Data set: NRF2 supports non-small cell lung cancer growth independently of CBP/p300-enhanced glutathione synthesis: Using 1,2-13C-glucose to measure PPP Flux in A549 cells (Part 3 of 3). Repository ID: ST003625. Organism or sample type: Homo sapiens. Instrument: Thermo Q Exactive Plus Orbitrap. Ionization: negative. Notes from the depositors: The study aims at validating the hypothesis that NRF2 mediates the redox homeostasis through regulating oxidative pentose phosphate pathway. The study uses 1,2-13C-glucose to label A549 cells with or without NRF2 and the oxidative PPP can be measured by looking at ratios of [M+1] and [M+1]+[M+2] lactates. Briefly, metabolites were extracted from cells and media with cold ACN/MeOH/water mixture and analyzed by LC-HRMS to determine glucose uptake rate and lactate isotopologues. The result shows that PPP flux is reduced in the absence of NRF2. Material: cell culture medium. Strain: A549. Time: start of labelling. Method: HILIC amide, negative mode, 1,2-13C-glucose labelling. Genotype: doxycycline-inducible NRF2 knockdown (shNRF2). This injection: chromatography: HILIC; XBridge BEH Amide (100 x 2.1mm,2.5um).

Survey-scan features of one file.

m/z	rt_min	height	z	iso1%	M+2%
103.972	2.17	6.7e5	-	-	-
160.935	2.17	5.9e5	-	-	-
198.954	2.17	4.6e5	-	-	-
174.963	2.17	4.5e5	1	11	47
371.105	2.17	4.2e5	-	-	-
275.036	2.17	3.9e5	-	-	-
238.913	2.17	2.4e5	-	-	-
254.938	2.17	1.9e5	-	-	-
204.825	2.17	1.9e5	-	-	-
125.899	2.17	1.5e5	-	-	-
400.101	2.17	1.4e5	-	-	-
134.888	2.17	1.4e5	-	-	-
134.945	2.17	1.3e5	-	-	-
161.841	2.17	1.1e5	-	-	-
328.062	2.17	8.8e4	-	-	-
199.804	2.17	8.1e4	-	-	-
210.842	2.17	8.0e4	-	-	-
226.816	2.17	7.1e4	-	-	-
399.107	2.17	6.7e4	-	-	-
276.978	2.17	4.6e5	-	-	-
159.905	2.17	3.7e5	-	-	-
162.841	2.17	3.6e5	-	-	-
164.839	2.17	3.0e5	-	-	-
230.034	2.17	2.7e5	-	-	-
134.046	2.17	2.4e5	-	-	-
300.067	2.17	2.3e5	-	-	-
275.981	2.17	2.0e5	-	-	-
112.014	2.17	2.0e5	-	-	-
278.975	2.17	1.8e5	-	-	-
342.078	2.17	1.8e5	-	-	-
327.067	2.17	1.7e5	-	-	-
119.975	2.17	1.6e5	-	-	-
186.924	2.17	1.6e5	-	-	-
373.102	2.17	1.6e5	-	-	-
152.883	2.17	1.6e5	-	-	-
166.835	2.17	1.5e5	-	-	-
197.957	2.17	1.3e5	-	-	-
187.060	2.17	1.3e5	-	-	-
87.019	2.17	9.2e4	-	-	-
284.775	2.17	8.6e4	-	-	-
118.040	2.17	8.6e4	-	-	-
158.039	2.17	8.4e4	-	-	-
302.064	2.17	8.4e4	-	-	-
469.141	2.17	8.2e4	-	-	-
159.029	2.17	8.1e4	-	-	-
241.050	2.17	8.0e4	-	-	-
154.880	2.17	8.0e4	-	-	-
219.008	2.17	7.7e4	-	-	-
356.094	2.17	7.6e4	-	-	-
398.124	2.17	7.5e4	-	-	-
165.066	2.17	7.5e4	-	-	-
127.947	2.17	7.4e4	-	-	-
247.041	2.17	7.3e4	-	-	-
298.052	2.17	7.2e4	-	-	-
362.980	2.17	7.1e4	-	-	-
208.845	2.17	6.9e4	-	-	-
227.092	2.17	6.8e4	-	-	-
127.025	2.17	6.7e4	-	-	-
173.003	2.18	9.2e5	-	-	-
310.036	2.18	6.1e5	1	20	-
175.000	2.18	3.6e5	-	-	-
181.061	2.18	2.6e5	-	-	-
121.943	2.18	2.4e5	-	-	-
258.046	2.18	2.3e5	-	-	-
187.046	2.18	2.2e5	-	-	-
243.027	2.18	2.1e5	-	-	-
96.968	2.18	1.9e5	-	-	-
137.985	2.18	1.9e5	-	-	-
241.030	2.18	1.9e5	-	-	-
293.176	2.18	1.8e5	-	-	-
122.975	2.18	1.7e5	-	-	-
129.018	2.18	1.7e5	-	-	-
245.034	2.18	1.6e5	-	-	-
201.036	2.18	1.6e5	-	-	-
248.994	2.18	1.3e5	-	-	-
168.835	2.18	1.2e5	-	-	-
129.990	2.18	1.2e5	-	-	-
277.096	2.18	1.2e5	-	-	-
159.844	2.18	1.1e5	-	-	-
316.890	2.18	1.1e5	-	-	-
265.038	2.18	9.9e4	-	-	-
268.801	2.18	9.8e4	-	-	-
346.118	2.18	9.5e4	-	-	-
219.054	2.18	9.5e4	-	-	-
192.077	2.18	8.6e4	-	-	-
196.909	2.18	8.4e4	-	-	-
186.076	2.18	8.0e4	-	-	-
199.000	2.18	7.7e4	-	-	-
329.064	2.18	7.6e4	-	-	-
267.054	2.18	7.6e4	-	-	-
98.966	2.18	7.3e4	-	-	-
128.045	2.18	7.0e4	-	-	-
344.075	2.18	6.8e4	-	-	-
174.003	2.18	6.8e4	-	-	-
190.036	2.18	6.3e5	1	13	75
119.946	2.18	6.2e5	-	-	-
192.911	2.18	2.6e5	-	-	-
259.050	2.18	1.8e5	-	-	-
169.876	2.18	1.8e5	-	-	-
242.103	2.18	1.2e5	-	-	-
144.040	2.18	1.1e5	-	-	-
329.153	2.18	9.7e4	-	-	-
406.986	2.18	9.2e4	-	-	-
266.078	2.18	7.2e4	-	-	-
289.071	2.18	7.1e4	-	-	-
121.051	2.18	7.0e4	-	-	-
191.049	2.19	6.4e5	-	-	-
243.046	2.19	1.8e5	-	-	-
125.899	2.19	1.5e5	-	-	-
357.240	2.19	1.4e5	-	-	-
173.885	2.19	9.2e4	-	-	-
208.072	2.19	7.5e4	-	-	-
266.804	2.19	7.1e4	-	-	-
278.080	2.19	6.8e4	-	-	-
249.100	2.19	4.6e5	-	-	-
116.933	2.19	2.8e5	-	-	-
257.819	2.19	1.8e5	-	-	-
98.060	2.19	9.8e4	-	-	-
137.009	2.19	9.6e4	-	-	-
309.171	2.19	8.3e4	-	-	-
213.879	2.20	1.9e5	-	-	-
255.822	2.20	1.5e5	-	-	-
259.816	2.20	7.5e4	-	-	-
248.948	2.20	7.0e4	-	-	-
127.000	2.20	7.6e5	-	-	-
137.023	2.20	7.1e4	-	-	-
161.913	2.21	1.5e5	-	-	-
127.050	2.21	1.1e5	-	-	-
225.926	2.21	7.3e4	-	-	-
113.060	2.21	7.2e4	-	-	-
140.985	2.22	3.4e5	-	-	-
243.160	2.22	1.3e5	-	-	-
248.850	2.23	2.4e5	-	-	-
251.059	2.23	8.5e4	-	-	-
97.039	2.24	1.2e5	-	-	-
117.927	2.24	5.1e5	-	-	-
135.970	2.25	9.1e5	-	-	-
132.867	2.25	3.2e5	-	-	-
248.998	2.25	9.5e4	-	-	-
294.982	2.25	7.5e4	-	-	-
257.239	2.25	6.7e4	-	-	-
127.000	2.25	9.3e5	1	6	-
381.882	2.25	2.2e5	-	-	-
248.952	2.25	1.2e5	-	-	-
240.036	2.25	9.8e4	-	-	-
194.855	2.25	8.1e4	-	-	-
337.236	2.25	7.1e4	-	-	-
116.933	2.26	2.5e5	-	-	-
154.993	2.26	1.8e5	-	-	-
127.000	2.26	7.6e5	1	7	-
196.852	2.27	7.2e4	-	-	-
140.985	2.27	3.1e5	-	-	-
346.260	2.27	1.0e5	-	-	-
253.075	2.27	9.9e4	-	-	-
379.252	2.27	8.1e4	-	-	-
192.883	2.28	9.7e4	-	-	-
351.221	2.28	8.3e4	-	-	-
248.846	2.28	4.4e5	-	-	-
392.846	2.28	1.2e5	-	-	-
148.905	2.28	8.5e4	-	-	-
383.881	2.29	2.1e5	-	-	-
248.944	2.29	1.0e5	-	-	-
298.060	2.29	9.3e4	-	-	-
390.847	2.29	8.3e4	-	-	-
200.999	2.29	7.4e4	-	-	-
337.906	2.29	5.3e5	-	-	-
125.899	2.29	1.2e5	-	-	-
105.045	2.29	7.5e4	-	-	-
91.029	2.30	6.3e5	-	-	-
339.904	2.30	2.4e5	-	-	-
349.251	2.30	2.1e5	-	-	-
182.929	2.30	1.6e5	-	-	-
265.148	2.30	7.6e4	-	-	-
155.107	2.31	9.8e4	-	-	-
116.971	2.31	1.3e5	-	-	-
125.898	2.31	1.0e5	-	-	-
249.100	2.32	4.1e5	-	-	-
162.939	2.32	8.0e4	-	-	-
306.058	2.33	1.8e5	-	-	-
223.019	2.33	1.0e5	-	-	-
135.030	2.33	1.8e5	-	-	-
354.086	2.33	1.2e5	-	-	-
279.039	2.35	1.3e5	-	-	-
119.016	2.36	9.3e5	-	-	-
140.985	2.36	3.0e5	-	-	-
190.883	2.36	1.2e5	-	-	-
248.846	2.36	4.1e5	-	-	-
249.104	2.36	1.6e5	-	-	-
121.051	2.36	6.7e4	-	-	-
135.970	2.36	8.5e5	-	-	-
95.980	2.36	7.0e4	-	-	-
112.050	2.37	4.8e5	-	-	-
62.003	2.37	1.3e5	-	-	-
178.843	2.37	1.3e5	-	-	-
216.981	2.38	2.7e5	-	-	-
125.899	2.38	1.2e5	-	-	-
327.086	2.38	1.1e5	-	-	-
123.055	2.39	2.7e5	-	-	-
157.993	2.39	7.4e4	-	-	-
116.933	2.40	2.6e5	-	-	-
249.109	2.40	1.2e5	-	-	-
61.019	2.40	1.4e5	-	-	-
146.907	2.40	1.8e5	-	-	-
143.063	2.40	1.1e5	-	-	-
119.016	2.41	8.4e5	-	-	-
61.971	2.41	1.4e5	-	-	-
222.090	2.41	8.4e4	-	-	-
136.025	2.41	7.1e4	-	-	-
116.971	2.42	1.4e5	-	-	-
134.864	2.42	1.5e5	-	-	-
126.904	2.43	1.7e5	-	-	-
125.899	2.44	1.0e5	-	-	-
159.102	2.44	6.9e4	-	-	-
119.946	2.44	3.4e5	-	-	-
122.035	2.44	1.1e5	-	-	-
125.899	2.46	8.7e4	-	-	-
127.000	2.46	8.9e5	-	-	-
249.100	2.46	3.5e5	-	-	-
173.045	2.47	1.2e5	-	-	-
125.898	2.48	8.3e4	-	-	-
116.933	2.48	2.3e5	-	-	-
132.867	2.49	1.7e5	-	-	-
95.980	2.49	7.5e4	-	-	-
226.083	2.50	1.3e5	-	-	-
127.000	2.50	9.3e5	-	-	-
187.060	2.50	2.2e5	-	-	-
248.850	2.50	1.8e5	-	-	-
135.970	2.52	7.4e5	-	-	-
148.969	2.53	9.9e4	-	-	-
119.016	2.54	9.7e5	-	-	-
125.899	2.54	1.3e5	-	-	-
248.845	2.55	3.1e5	-	-	-
60.001	2.55	1.5e5	-	-	-
125.899	2.57	1.0e5	-	-	-
173.081	2.57	7.8e4	-	-	-
157.036	2.57	8.9e5	1	5	-
119.016	2.58	8.3e5	-	-	-
116.933	2.59	2.2e5	-	-	-
220.032	2.59	9.8e4	-	-	-
357.062	2.59	1.7e5	-	-	-
178.026	2.59	8.8e4	-	-	-
215.023	2.60	6.6e5	1	7	38
242.043	2.60	4.9e5	-	-	-
179.046	2.60	1.4e5	-	-	-
125.899	2.60	1.2e5	-	-	-
239.068	2.60	6.9e4	-	-	-
91.029	2.60	7.5e5	-	-	-
248.843	2.60	2.3e5	-	-	-
131.025	2.60	1.2e5	-	-	-
248.948	2.60	7.2e4	-	-	-
116.933	2.62	2.3e5	-	-	-
248.849	2.62	2.2e5	-	-	-
181.071	2.62	1.5e5	-	-	-
135.970	2.63	6.9e5	-	-	-
249.100	2.63	2.9e5	-	-	-
255.196	2.63	8.2e4	-	-	-
121.049	2.63	7.4e4	-	-	-
131.070	2.63	9.7e4	-	-	-
136.060	2.64	5.5e5	-	-	-
300.182	2.64	3.0e5	-	-	-
154.946	2.66	2.2e5	-	-	-
187.060	2.66	9.7e4	-	-	-
127.000	2.66	9.5e5	-	-	-
125.899	2.66	9.5e4	-	-	-
248.846	2.67	2.8e5	-	-	-
171.077	2.67	1.8e5	-	-	-
119.016	2.69	1.0e6	-	-	-
215.067	2.69	9.9e5	1	11	-
130.956	2.69	1.5e5	-	-	-
298.070	2.70	1.8e5	1	16	47
374.992	2.70	7.9e4	-	-	-
151.025	2.70	6.1e5	1	7	-
325.089	2.70	4.6e5	1	18	-
103.039	2.70	2.5e5	-	-	-
116.933	2.70	2.0e5	-	-	-
125.899	2.71	1.1e5	-	-	-
214.021	2.71	9.6e4	-	-	-
249.100	2.73	2.8e5	-	-	-
116.933	2.73	2.1e5	-	-	-
125.899	2.73	1.1e5	-	-	-
189.040	2.73	1.0e5	-	-	-
248.994	2.73	6.9e4	-	-	-
119.016	2.73	9.2e5	-	-	-
128.009	2.74	7.4e4	-	-	-
172.097	2.74	2.2e5	-	-	-
116.971	2.74	1.3e5	-	-	-
157.122	2.75	3.6e5	-	-	-
286.912	2.75	2.7e5	-	-	-
60.018	2.76	8.7e4	-	-	-
225.113	2.78	3.1e5	1	16	-
165.022	2.78	1.2e5	-	-	-
253.075	2.78	9.8e4	-	-	-
202.987	2.78	1.2e6	-	-	-
140.985	2.78	6.3e5	-	-	-
187.009	2.78	1.4e5	-	-	-
112.984	2.79	5.9e5	-	-	-
100.932	2.79	3.8e5	-	-	-
248.846	2.79	2.5e5	-	-	-
105.018	2.79	1.5e5	-	-	-
142.974	2.79	1.3e5	-	-	-
91.002	2.79	1.2e5	-	-	-
135.970	2.79	6.6e5	-	-	-
188.971	2.79	3.7e5	-	-	-
144.922	2.79	1.3e5	-	-	-
115.920	2.79	1.0e5	-	-	-
328.071	2.80	9.9e4	-	-	-
95.975	2.80	9.6e4	-	-	-
116.971	2.80	1.3e5	-	-	-
86.023	2.81	1.1e5	-	-	-
119.016	2.81	9.5e5	-	-	-
256.069	2.82	7.6e4	-	-	-
119.016	2.82	1.1e6	-	-	-
62.003	2.82	1.8e5	-	-	-
91.049	2.83	6.6e5	-	-	-
134.063	2.83	1.9e5	-	-	-
217.070	2.83	1.4e5	-	-	-
309.033	2.84	1.2e5	-	-	-
220.045	2.84	1.1e5	-	-	-
125.899	2.84	1.1e5	-	-	-
116.933	2.84	2.2e5	-	-	-
129.029	2.84	2.0e5	-	-	-
119.016	2.85	1.1e6	-	-	-
248.994	2.85	6.9e4	-	-	-
99.007	2.85	1.0e5	-	-	-
188.981	2.85	6.7e4	-	-	-
116.933	2.86	1.9e5	-	-	-
116.024	2.86	1.7e5	-	-	-
135.019	2.86	1.2e5	-	-	-
117.927	2.86	5.6e5	-	-	-
249.101	2.86	2.4e5	-	-	-
60.019	2.87	2.2e5	-	-	-
116.971	2.87	1.3e5	-	-	-
125.899	2.87	1.2e5	-	-	-
60.031	2.87	1.4e5	-	-	-
85.003	2.87	1.2e5	-	-	-
144.029	2.88	1.7e5	-	-	-
118.926	2.88	1.6e5	-	-	-
116.933	2.89	2.2e5	-	-	-
116.933	2.90	1.9e5	-	-	-
125.899	2.91	1.1e5	-	-	-
89.023	2.91	1.2e6	-	-	-
106.040	2.92	1.1e6	-	-	-
91.029	2.92	5.2e5	-	-	-
248.846	2.92	2.0e5	-	-	-
116.971	2.93	1.1e5	-	-	-
215.128	2.93	7.7e4	-	-	-
125.899	2.93	1.4e5	-	-	-
218.103	2.94	3.6e5	1	12	-
281.099	2.94	1.4e5	-	-	-
249.099	2.95	2.0e5	-	-	-
183.015	2.95	2.0e5	-	-	-
116.933	2.96	1.8e5	-	-	-
289.102	2.97	6.9e5	1	20	5
333.091	2.97	2.5e5	1	28	-
355.073	2.97	7.1e4	-	-	-
91.029	2.98	5.7e5	-	-	-
109.039	2.98	2.4e5	-	-	-
132.056	2.98	1.8e5	-	-	-
107.035	2.98	1.4e5	-	-	-
124.050	2.98	1.2e5	-	-	-
120.056	2.98	1.1e5	-	-	-
130.040	2.98	1.1e5	-	-	-
118.040	2.98	7.9e4	-	-	-
119.016	2.98	9.1e5	-	-	-
307.112	2.99	1.5e5	-	-	-
125.899	2.99	1.4e5	-	-	-
116.933	3.00	1.7e5	-	-	-
125.899	3.00	1.6e5	-	-	-
61.989	3.01	9.4e4	-	-	-
61.985	3.01	1.1e5	-	-	-
116.971	3.02	8.2e4	-	-	-
217.011	3.02	8.0e4	-	-	-
159.058	3.03	5.0e5	-	-	-
171.027	3.03	1.9e5	-	-	-
60.019	3.03	1.8e5	-	-	-
247.013	3.03	8.4e4	-	-	-
114.064	3.03	8.1e4	-	-	-
117.927	3.04	6.9e5	-	-	-
119.016	3.05	9.6e5	-	-	-
248.846	3.05	2.1e5	-	-	-
60.019	3.05	1.9e5	-	-	-
60.001	3.05	1.3e5	-	-	-
151.060	3.05	7.6e4	-	-	-
116.933	3.05	2.0e5	-	-	-
125.899	3.05	1.4e5	-	-	-
144.065	3.05	1.1e5	-	-	-
262.989	3.05	8.1e4	-	-	-
171.946	3.06	1.1e5	-	-	-
107.035	3.06	7.4e4	-	-	-
110.035	3.07	1.4e5	-	-	-
106.040	3.07	8.4e5	-	-	-
91.029	3.07	5.4e5	1	6	-
174.001	3.07	1.1e5	-	-	-
121.040	3.08	2.0e5	-	-	-
125.899	3.08	1.2e5	-	-	-
243.062	3.09	1.4e5	-	-	-
102.018	3.09	8.0e4	-	-	-
116.932	3.10	1.8e5	-	-	-
119.016	3.10	1.0e6	-	-	-
88.003	3.10	1.4e5	-	-	-
